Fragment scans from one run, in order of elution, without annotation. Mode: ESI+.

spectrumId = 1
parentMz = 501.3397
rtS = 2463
       MZ       int
  215.101       557
  223.029       693
  242.115       557
  262.312       580
  349.200       455
  372.217       750
  373.225       523
  447.205       477
  455.349       386
  484.301       364
  484.371       466
  487.422       443
  499.397       432
  501.341      1000

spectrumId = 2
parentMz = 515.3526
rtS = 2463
       MZ       int
  260.155       229
  262.257       179
  262.998       149
  281.274       189
  295.191       129
  302.122       164
  326.222       154
  358.258       204
  389.145       254
  457.239       229
  497.225       134
  513.327       144
  513.388       124
  515.356      1000

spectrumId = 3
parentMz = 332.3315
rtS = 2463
       MZ       int
  109.082       194
  129.142       271
  223.166       182
  226.245       153
  228.909       147
  240.275       382
  243.897       112
  257.156       194
  301.162       171
  330.257       229
  330.322       141
  332.336      1000

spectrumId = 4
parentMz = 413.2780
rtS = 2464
       MZ       int
  202.144       492
  245.780       559
  253.929       305
  257.194       542
  324.322       898
  348.962       441
  349.221       610
  350.234      1000
  371.211       288
  372.166       644
  396.297       186
  411.277       915
  411.349       542
  411.410       373

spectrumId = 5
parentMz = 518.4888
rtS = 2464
       MZ       int
  213.111       564
  239.077       309
  265.134       415
  270.317       458
  289.142       309
  301.152       255
  394.179       500
  403.267       213
  481.409       138
  515.348       447
  516.365      1000
  516.402       372

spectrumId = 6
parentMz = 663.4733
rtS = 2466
       MZ       int
  182.121       809
  209.086       647
  273.179       823
  276.178       809
  303.995       955
  382.743       676
  394.234       779
  407.900       750
  408.270       706
  420.094       662
  575.363       618
  628.429       647
  661.446      1000
  661.487       896

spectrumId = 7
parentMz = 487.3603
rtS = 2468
       MZ       int
  155.041       333
  232.024       150
  310.229        50
  318.801       244
  349.207       189
  350.200       222
  407.835       139
  414.262       294
  439.351       133
  484.335       178
  485.001        89
  485.251       178
  485.360       233
  487.358      1000

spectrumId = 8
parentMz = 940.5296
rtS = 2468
       MZ       int
  164.988       296
  375.236       262
  572.491       307
  621.477       464
  621.550       346
  622.497       262
  695.459       262
  745.474       637
  745.489       525
  746.484       330
  754.554       408
  804.554      1000
  805.565       542
  806.581       436

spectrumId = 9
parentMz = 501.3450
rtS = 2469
       MZ       int
  176.056       199
  218.115       263
  231.739       170
  234.170       240
  242.124       140
  365.182       246
  377.211       135
  440.756       187
  485.360       135
  498.351       158
  499.288       181
  499.336       509
  499.382       216
  501.339      1000

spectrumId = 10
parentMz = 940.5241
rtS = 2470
       MZ       int
  146.981       658
  289.161       358
  314.304       367
  438.942       425
  621.487       875
  622.477       708
  745.480       783
  746.482       517
  754.537       367
  755.514       583
  762.537       458
  804.551      1000
  805.561       617
  937.683       433

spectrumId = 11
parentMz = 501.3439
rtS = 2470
       MZ       int
  144.059       211
  190.155       253
  261.163       314
  323.147       175
  342.131       227
  355.256       191
  366.193       150
  421.133       196
  439.675       186
  445.355       129
  499.203       129
  499.331       345
  499.387       170
  501.338      1000

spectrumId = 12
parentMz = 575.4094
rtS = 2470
       MZ       int
  221.123        35
  310.144        87
  419.311       302
  439.350       163
  439.683       105
  509.281        99
  555.359       157
  573.237       186
  573.394       186
  573.438       436
  573.475       151
  573.737       110
  575.415      1000

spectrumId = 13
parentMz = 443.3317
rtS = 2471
       MZ       int
  120.899       146
  128.993       161
  184.099       206
  332.980       169
  337.349       142
  375.241       120
  405.306       116
  426.320       131
  435.803       124
  441.225       131
  441.287       131
  441.330       120
  441.375       161
  443.336      1000

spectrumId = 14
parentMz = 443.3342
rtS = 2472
       MZ       int
  199.091       296
  229.246       173
  273.218       271
  279.110       210
  298.948       241
  345.191       241
  374.217       290
  403.323       228
  440.318       253
  441.294       198
  441.325       414
  441.371       148
  441.764       271
  443.332      1000

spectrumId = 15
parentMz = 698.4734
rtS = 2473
       MZ       int
  146.981       507
  209.187       343
  263.150       343
  300.859       390
  341.213       404
  365.255       377
  418.230       336
  431.790       425
  447.323       356
  493.419       431
  540.324       356
  591.382       336
  694.766       349
  698.466      1000

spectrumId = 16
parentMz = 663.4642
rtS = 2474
       MZ       int
  184.079       226
  195.104       237
  311.295       469
  410.216       216
  489.848       221
  535.297       205
  543.202       237
  635.427       247
  659.479       221
  659.878       211
  660.396       421
  661.469       363
  661.927       247
  663.469      1000

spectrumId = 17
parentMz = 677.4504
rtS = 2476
       MZ       int
  171.100       708
  180.122       723
  184.073       877
  208.144       739
  244.152       739
  267.832       862
  279.216       692
  311.207       815
  331.205       769
  376.231      1000
  412.746      1000
  448.329       784
  589.434       769
  677.442       954

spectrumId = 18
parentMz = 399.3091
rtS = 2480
       MZ       int
   58.936       191
  158.097       182
  168.094       234
  174.141       187
  188.230       182
  215.083       225
  262.247       220
  284.186       249
  300.231       211
  365.342       249
  374.932       239
  380.385       292
  397.306       378
  399.308      1000

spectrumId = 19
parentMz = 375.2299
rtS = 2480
       MZ       int
  141.082       756
  163.104       474
  167.051       474
  227.233       231
  234.152       487
  251.820       487
  272.292       667
  363.190       154
  373.201       282
  373.219       705
  373.279       474
  375.228      1000

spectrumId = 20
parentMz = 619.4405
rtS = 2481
       MZ       int
  111.036       132
  187.119       132
  311.295       144
  313.238       120
  322.744       120
  323.105       129
  458.456       150
  515.350       138
  518.510       135
  528.688       117
  586.826       129
  616.394       132
  617.375       111
  619.439      1000

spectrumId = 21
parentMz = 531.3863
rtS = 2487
       MZ       int
  170.983       219
  199.085       161
  222.228       112
  250.257       119
  262.247       150
  283.733       138
  291.713       123
  365.109       100
  463.035       146
  500.181       100
  510.363        92
  527.960       115
  529.357       115
  531.386      1000

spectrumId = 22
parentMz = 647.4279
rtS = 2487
       MZ       int
  366.060       370
  380.741       417
  455.836       444
  535.319       426
  630.857       343
  633.627       417
  643.489       361
  644.383       389
  644.467       398
  644.868       380
  644.904       352
  645.389       481
  645.472       370
  647.426      1000

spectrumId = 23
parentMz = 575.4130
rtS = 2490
       MZ       int
  270.304       130
  299.190       119
  316.707       167
  388.372       189
  389.302       119
  392.108       115
  428.396       111
  487.333       122
  531.333       219
  566.668       126
  573.376       267
  573.409       167
  573.506       148
  575.410      1000

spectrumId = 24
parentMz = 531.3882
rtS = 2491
       MZ       int
  214.207        99
  262.251       152
  269.041        88
  360.361       117
  395.210        58
  443.310        91
  449.273        79
  475.320       120
  527.459       126
  529.027        29
  529.377       178
  529.425        85
  531.387      1000

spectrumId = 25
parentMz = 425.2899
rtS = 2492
       MZ       int
   97.921       160
  115.091       250
  185.112        59
  215.098       218
  239.224       213
  360.316       239
  405.214       207
  412.197       367
  422.253        96
  423.312       160
  423.345       170
  425.284      1000

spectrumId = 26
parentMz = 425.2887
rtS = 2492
       MZ       int
  124.161       134
  139.894       173
  145.970        65
  214.047       229
  304.092        26
  317.249       125
  368.396       169
  383.326        74
  392.293       238
  409.379       143
  425.287      1000

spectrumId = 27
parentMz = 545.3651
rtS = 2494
       MZ       int
  109.100       155
  133.086       147
  149.040       151
  262.246       163
  390.252       122
  446.822       147
  447.301       171
  507.291       114
  530.518       118
  538.711       122
  541.331       139
  543.336       114
  543.413       180
  545.364      1000

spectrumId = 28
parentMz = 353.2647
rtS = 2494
       MZ       int
  150.924       309
  198.182       400
  207.178       354
  239.079       218
  268.268       327
  288.986       200
  321.320       373
  338.340       600
  348.227       264
  349.307       382
  351.287       418
  353.263      1000

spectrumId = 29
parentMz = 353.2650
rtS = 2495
       MZ       int
   67.053        40
  184.077       242
  316.155       242
  338.178       134
  338.332       436
  351.175       282
  351.291       262
  353.270      1000

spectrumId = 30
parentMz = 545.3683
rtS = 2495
       MZ       int
   99.034       215
  184.071       165
  188.105       231
  193.054       149
  262.253       186
  287.052       141
  314.241       136
  366.810       211
  421.280       186
  463.224       182
  499.359       136
  542.428       149
  543.429       186
  545.368      1000

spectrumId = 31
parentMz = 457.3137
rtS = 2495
       MZ       int
  138.126        85
  223.775       280
  307.186       365
  321.163       339
  412.317       424
  443.365       161
  454.216       263
  455.281       254
  455.374       441
  457.309      1000

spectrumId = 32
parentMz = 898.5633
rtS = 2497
       MZ       int
  185.082       357
  210.171       437
  269.229       357
  283.157       516
  461.441       389
  625.540       389
  647.502       437
  721.570       381
  771.493       540
  828.686       437
  830.561      1000
  871.040       349
  872.514       365
  898.552       373

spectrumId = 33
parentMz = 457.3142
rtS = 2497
       MZ       int
  199.208       439
  301.252       250
  320.668       303
  329.888       288
  360.311       174
  395.149       212
  441.370       265
  443.235       205
  454.763       121
  455.034       174
  455.196       151
  455.251       136
  455.355       280
  457.315      1000

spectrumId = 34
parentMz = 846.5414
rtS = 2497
       MZ       int
  146.979       575
  186.084       747
  187.135       690
  289.046       655
  391.258       598
  663.428       644
  663.548       563
  701.553      1000
  792.472       621
  804.565       655
  827.038       552
  830.533       575
  844.028       563
  846.534       678

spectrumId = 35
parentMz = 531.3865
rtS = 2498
       MZ       int
  161.079       119
  271.217       105
  363.160        98
  401.377       103
  419.247        93
  425.697        77
  437.216        89
  467.357       112
  522.225       103
  525.187        79
  529.324        79
  529.401       212
  529.436       105
  531.380      1000

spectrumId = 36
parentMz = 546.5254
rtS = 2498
       MZ       int
  146.986       803
  186.014       750
  189.981       607
  209.038       589
  262.256       821
  262.941       643
  368.267       839
  393.283       821
  481.439       643
  522.980       875
  528.460       661
  543.351       732
  544.348       661
  546.523      1000

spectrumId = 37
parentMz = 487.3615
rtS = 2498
       MZ       int
  353.277       300
  355.160       120
  385.014       433
  396.088       267
  470.352       227
  482.199        53
  482.247        87
  485.234       167
  485.324       273
  485.358       360
  487.362      1000

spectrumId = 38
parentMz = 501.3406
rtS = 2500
       MZ       int
  147.097       167
  158.956       142
  211.064       125
  213.875       142
  289.135       225
  396.214       150
  437.245       129
  443.793       188
  455.349       154
  460.703       150
  498.393       167
  499.351       171
  499.387       137
  501.341      1000

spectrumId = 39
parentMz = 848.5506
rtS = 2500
       MZ       int
  131.880       386
  184.075      1000
  229.794       441
  422.257       455
  621.478       414
  621.506       435
  665.526       545
  666.516       607
  773.473       483
  804.553       427
  830.549       510
  830.600       421
  845.522       538
  848.563       441

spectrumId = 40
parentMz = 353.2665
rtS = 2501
       MZ       int
  101.100       137
  142.128       105
  184.075       162
  213.218       175
  264.257       124
  265.319       182
  288.232       131
  296.326       156
  321.321       105
  338.338       194
  349.300       134
  351.183       146
  351.269       131
  353.265      1000

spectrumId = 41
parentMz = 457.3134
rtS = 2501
       MZ       int
  141.087        61
  206.249        98
  326.161       105
  411.317        87
  413.319        49
  414.314        75
  433.742        80
  437.423        70
  444.153       101
  454.454        66
  457.317      1000

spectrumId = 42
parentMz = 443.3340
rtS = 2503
       MZ       int
  132.085       284
  245.187       483
  279.818       293
  295.003       198
  301.235       509
  341.202       276
  379.338       198
  387.300       319
  401.368       267
  426.299       233
  441.305       233
  441.332       500
  441.366       310
  443.331      1000

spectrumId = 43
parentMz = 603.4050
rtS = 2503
       MZ       int
  183.172       242
  325.321       255
  409.287       262
  456.308       282
  492.823       242
  535.315       255
  562.369       248
  599.869       262
  600.398       329
  600.468       221
  601.311       315
  601.399       309
  601.453       221
  603.410      1000

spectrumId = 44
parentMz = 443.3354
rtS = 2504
       MZ       int
  202.096       120
  231.216       180
  300.207       124
  311.309       139
  348.019        79
  378.336       120
  409.202       139
  415.145       132
  436.891       120
  441.269       132
  441.336       259
  441.404       177
  441.500       120
  443.332      1000

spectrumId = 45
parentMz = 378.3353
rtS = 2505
       MZ       int
   88.081       126
  255.068       129
  255.211       113
  267.025        99
  376.204       119
  376.258        83
  376.322       132
  378.333      1000

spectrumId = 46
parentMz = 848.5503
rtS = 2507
       MZ       int
  145.099       304
  146.980       299
  184.065       473
  289.253       288
  597.494       418
  621.481       337
  666.526       315
  771.485       500
  780.543       293
  785.525       397
  804.553       473
  804.567       658
  830.561       386
  846.534      1000

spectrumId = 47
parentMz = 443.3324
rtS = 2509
       MZ       int
  181.119       177
  248.217       219
  276.925       181
  303.819       181
  304.151       281
  309.201       143
  314.150       235
  321.296       189
  324.286       248
  341.018       143
  440.336       198
  441.100       198
  441.319       172
  443.334      1000

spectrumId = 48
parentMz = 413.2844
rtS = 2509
       MZ       int
  220.226       153
  262.148       184
  294.178       189
  343.196       184
  347.197       189
  381.332       200
  382.311       137
  385.295       116
  409.480       126
  411.188       179
  411.271       268
  411.301       174
  411.353        63
  413.283      1000

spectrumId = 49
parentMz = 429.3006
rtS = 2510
       MZ       int
   79.027       154
  178.997       284
  315.141       118
  317.132       254
  328.276       154
  360.123       243
  363.952       130
  397.446       136
  423.467       124
  426.275       254
  427.203       166
  427.301       177
  429.299      1000

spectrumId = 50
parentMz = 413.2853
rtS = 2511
       MZ       int
  118.017       521
  211.133       646
  244.904       125
  276.231       896
  301.142       979
  341.294      1000
  352.179       813
  367.275       563
  411.252       625
  411.309       604

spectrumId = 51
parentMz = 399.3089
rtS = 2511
       MZ       int
  108.087       212
  109.100       246
  134.109       227
  146.112       167
  227.059       182
  257.204       217
  295.089       158
  307.898       236
  339.353       291
  357.141       172
  379.292       158
  380.311       133
  397.317       167
  399.305      1000

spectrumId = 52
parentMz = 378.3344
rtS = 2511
       MZ       int
  126.123       260
  147.131       282
  187.933       305
  263.873       160
  275.045       237
  289.253       260
  290.262       336
  363.292       229
  376.189       328
  376.264       244
  376.318       656
  376.347        76
  378.338      1000

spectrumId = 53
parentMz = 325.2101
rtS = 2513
       MZ       int
  248.895       182
  312.166       326
  323.124       197
  323.213       333
  325.213      1000

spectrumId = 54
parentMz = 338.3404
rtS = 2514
       MZ       int
  107.089       239
  119.040       239
  128.099       234
  135.110       189
  149.128       176
  157.186       162
  184.169       162
  220.209       171
  235.829       140
  254.244       153
  275.158       207
  304.319       149
  321.309       284
  338.345      1000

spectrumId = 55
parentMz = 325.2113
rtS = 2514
       MZ       int
  127.850        81
  217.208       139
  322.229        27
  325.212      1000

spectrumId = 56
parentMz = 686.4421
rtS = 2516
       MZ       int
  184.071       317
  243.747       287
  258.164       341
  275.923       461
  293.202       341
  294.166       455
  312.207       401
  321.195       287
  371.248       341
  454.275       293
  503.355       605
  504.378       395
  549.486       395
  686.439      1000

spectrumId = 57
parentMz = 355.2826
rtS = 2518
       MZ       int
  139.107       165
  170.105       120
  184.161       107
  191.178       172
  207.202       127
  223.124       161
  225.044       103
  265.193       144
  283.261       110
  322.376       186
  353.158       155
  353.265       182
  353.329       110
  355.280      1000

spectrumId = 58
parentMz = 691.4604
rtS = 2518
       MZ       int
  109.098       304
  146.981       257
  184.071       429
  293.700       345
  314.207       267
  327.866       335
  351.202       278
  426.953       293
  427.257       246
  454.031       361
  584.443       251
  686.957       251
  689.372       262
  691.453      1000

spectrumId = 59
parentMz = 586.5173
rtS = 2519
       MZ       int
  158.978       100
  282.134        95
  321.163        88
  348.112        93
  394.691       131
  415.687        95
  430.155       102
  543.387        98
  554.363        98
  580.268       112
  583.423        93
  584.374       136
  584.871        95
  586.520      1000

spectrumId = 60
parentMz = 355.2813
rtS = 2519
       MZ       int
  100.069       145
  109.100       109
  152.043       139
  183.896       191
  233.146        89
  256.260       162
  282.238        89
  298.136        89
  326.984       162
  331.302       188
  338.342        96
  353.273       106
  353.351       122
  355.278      1000

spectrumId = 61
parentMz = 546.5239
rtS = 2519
       MZ       int
  151.110       551
  187.146       464
  215.784       420
  262.250      1000
  337.231       595
  356.911       435
  363.284       565
  416.198       609
  532.351       406
  543.359       522
  544.240       493
  544.389       493
  544.421       609
  546.522       595

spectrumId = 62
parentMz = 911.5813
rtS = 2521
       MZ       int
  146.977       211
  177.023       215
  184.071       181
  266.186       245
  323.139       215
  351.223       224
  476.988       194
  570.859       219
  575.472       186
  621.476       219
  745.481       245
  804.557       207
  805.556       190
  911.583      1000

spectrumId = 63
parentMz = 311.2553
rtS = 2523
       MZ       int
  245.115       402
  268.111       671
  294.180       354
  296.182       317
  309.123      1000
  309.217       537
  309.350       183

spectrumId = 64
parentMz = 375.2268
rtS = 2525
       MZ       int
  116.000       176
  242.055        94
  267.008       189
  290.207       150
  315.190        90
  372.982       142
  373.051       159
  373.252       107
  375.223      1000

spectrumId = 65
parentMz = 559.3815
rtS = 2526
       MZ       int
   97.098       284
  122.054        39
  162.090       232
  355.246       206
  467.230       271
  502.266       374
  503.385       181
  505.734       284
  555.347       239
  557.265       116
  557.354       303
  557.399       413
  557.451       277
  559.381      1000

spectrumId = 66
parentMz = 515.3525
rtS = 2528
       MZ       int
  155.015       374
  313.168       397
  340.949       359
  367.086       290
  376.220       298
  383.269       214
  415.280       176
  429.320       290
  499.877       298
  502.316       206
  512.331       305
  513.326       298
  513.412       267
  515.351      1000

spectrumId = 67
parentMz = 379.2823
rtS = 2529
       MZ       int
  217.095       213
  219.060       167
  300.163       118
  307.316       145
  319.168       217
  319.314        27
  376.263       199
  377.227       312
  377.310       122
  379.281      1000

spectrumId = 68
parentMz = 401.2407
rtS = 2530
       MZ       int
  185.074       192
  211.801        63
  236.092       180
  238.214       122
  301.142        82
  382.374       114
  397.249       125
  398.300        98
  398.907        51
  399.214       757
  399.276       200
  399.311      1000
  399.341       145

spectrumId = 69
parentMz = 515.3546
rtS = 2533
       MZ       int
  190.057       235
  368.061        27
  378.329       186
  379.284       158
  401.241       140
  457.690        45
  475.129       136
  512.298       145
  513.221       145
  513.329       145
  513.409       149
  513.425       204
  513.465       163
  515.357      1000

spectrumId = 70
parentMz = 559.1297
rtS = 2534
       MZ       int
  164.009       177
  349.115       211
  368.958       177
  375.283       194
  421.343       166
  435.218       223
  458.759       189
  461.796       326
  465.273       183
  473.362       189
  486.329       263
  556.362       166
  556.397       200
  559.130      1000

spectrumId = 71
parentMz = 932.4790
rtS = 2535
       MZ       int
  146.979       761
  721.673       350
  728.509       547
  728.566       496
  730.568       350
  793.499       385
  796.503      1000
  797.488       350
  797.529       573
  798.607       444
  804.572       573
  805.554       402
  814.189       410
  832.596       393

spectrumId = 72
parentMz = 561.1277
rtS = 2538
       MZ       int
  126.103       114
  262.248       165
  281.286       138
  344.836       122
  367.263       133
  406.784       117
  529.497       130
  546.524       152
  546.544       149
  558.479       219
  559.126      1000
  559.387       314
  559.482       119
  561.124       461

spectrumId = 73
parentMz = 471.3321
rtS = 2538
       MZ       int
  269.180       232
  275.111       304
  407.029       413
  427.264       254
  428.301       290
  469.217       203
  469.247       167
  469.303        65
  469.338       159
  469.391       297
  471.337      1000

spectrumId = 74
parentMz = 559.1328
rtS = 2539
       MZ       int
  284.243        96
  293.725        87
  361.246       117
  361.386        80
  373.134        80
  378.186        85
  392.239        92
  496.827        82
  514.503        82
  517.416        85
  556.450       103
  556.839       108
  557.534        85
  559.131      1000

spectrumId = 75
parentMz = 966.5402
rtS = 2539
       MZ       int
  145.100       378
  146.979       432
  184.075       419
  647.501       439
  728.531       628
  729.533       318
  771.498       514
  798.533       304
  830.564      1000
  831.575       426
  898.538       473
  898.586       378
  899.545       378
  964.711       304

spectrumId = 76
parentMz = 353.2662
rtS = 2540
       MZ       int
  233.961        81
  240.031        81
  265.254       100
  268.972        70
  273.925       103
  295.287        87
  313.921        87
  332.016       108
  338.339        89
  338.917       127
  350.204       125
  351.247        81
  351.329       127
  353.262      1000

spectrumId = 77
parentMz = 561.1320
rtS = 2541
       MZ       int
  250.254       153
  253.141       134
  262.262       322
  263.256       134
  313.252       176
  350.186       184
  410.402       161
  546.522       299
  547.524       268
  558.308       215
  558.472       153
  559.134      1000
  559.378       996
  561.127       809

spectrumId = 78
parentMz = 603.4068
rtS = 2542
       MZ       int
  125.000       118
  277.053        92
  285.174        82
  368.903       210
  378.180        72
  460.991       138
  543.435       167
  595.225        66
  600.402       151
  600.437       111
  600.510        79
  601.377        92
  601.454        75
  603.407      1000

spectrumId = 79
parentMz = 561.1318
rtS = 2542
       MZ       int
  155.078       163
  262.261       149
  263.252       132
  411.392       129
  520.134       153
  546.407       132
  546.524       356
  549.941       129
  558.464       166
  558.531       159
  558.958       136
  559.129       647
  559.373      1000
  561.130       441

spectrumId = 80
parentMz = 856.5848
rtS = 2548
       MZ       int
  146.982      1000
  184.072       948
  370.242       440
  603.366       500
  651.543       388
  669.438       388
  673.516       895
  674.508       806
  677.546       500
  772.500       493
  787.243       403
  799.532       470
  804.547       448
  854.545       418

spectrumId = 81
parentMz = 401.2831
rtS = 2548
       MZ       int
  230.207       168
  256.136       179
  262.270       184
  269.181       214
  298.263       194
  314.274       189
  325.157       204
  341.264       214
  384.289       179
  399.077       194
  399.215       439
  399.260       204
  399.316       556
  401.285      1000

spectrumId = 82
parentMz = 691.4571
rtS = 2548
       MZ       int
  100.909       266
  161.109       308
  184.076       562
  240.947       343
  321.196       278
  386.725       355
  393.902       320
  539.326       361
  549.486       367
  553.516       266
  681.948       296
  687.416       296
  689.463       361
  691.455      1000

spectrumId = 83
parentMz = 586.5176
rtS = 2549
       MZ       int
  248.108       167
  265.174       218
  283.259       263
  321.215       301
  343.185       295
  346.216       314
  417.755       346
  447.026       192
  469.280       263
  504.347       224
  510.806       218
  526.324       186
  530.827       231
  586.509      1000

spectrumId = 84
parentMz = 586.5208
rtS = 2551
       MZ       int
  254.142       245
  255.005       406
  258.050       406
  313.048       311
  378.236       528
  459.305       292
  501.380       434
  543.398       321
  557.416       292
  583.310       406
  583.464       387
  584.371       434
  584.867       387
  586.518      1000

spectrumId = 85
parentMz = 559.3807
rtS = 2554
       MZ       int
  158.963       200
  198.079       150
  224.141       211
  232.879       157
  269.703       150
  363.159       125
  427.334       146
  481.499       161
  519.542       139
  524.330       136
  528.509       132
  546.506       132
  548.451       139
  559.380      1000

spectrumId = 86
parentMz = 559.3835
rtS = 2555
       MZ       int
  288.084       905
  394.288       833
  471.102      1000
  485.071       833
  500.315       905
  518.464       381
  521.361       405
  540.480       381
  556.331       833
  556.415       595
  557.400       452

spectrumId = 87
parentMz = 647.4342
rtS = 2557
       MZ       int
  264.264       364
  298.923       591
  366.254       500
  396.218       327
  431.187       255
  534.575       464
  562.383       336
  575.383       291
  598.394       345
  631.613       427
  644.478       373
  644.582       318
  645.491       409
  647.437      1000

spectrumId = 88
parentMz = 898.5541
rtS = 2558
       MZ       int
  146.978       228
  398.057       174
  545.451       171
  625.514       160
  647.493       758
  648.503       356
  649.505       228
  728.531       174
  771.488       310
  772.498       296
  830.564       679
  830.624       158
  831.567       283
  898.552      1000

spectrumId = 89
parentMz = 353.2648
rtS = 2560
       MZ       int
  106.879       189
  108.083       176
  182.110        41
  184.079       311
  226.227       169
  336.334       216
  351.219       216
  353.262      1000

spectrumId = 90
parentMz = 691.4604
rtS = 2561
       MZ       int
  123.117       175
  133.088       158
  184.074       146
  201.136       137
  277.842       190
  345.206       140
  454.293       152
  461.800       178
  512.064       196
  549.565       170
  583.367       167
  688.803       152
  689.511       158
  691.466      1000

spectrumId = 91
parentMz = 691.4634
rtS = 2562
       MZ       int
  184.072       268
  191.131       212
  199.071       238
  217.171       264
  257.839       264
  310.212       229
  325.874       199
  344.903       216
  352.224       225
  393.476       247
  438.214       203
  550.484       208
  665.447       225
  691.466      1000

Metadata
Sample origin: Mus musculus
Mass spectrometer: maXis
Material: brain
Title: Autism MIA mouse model 20140808
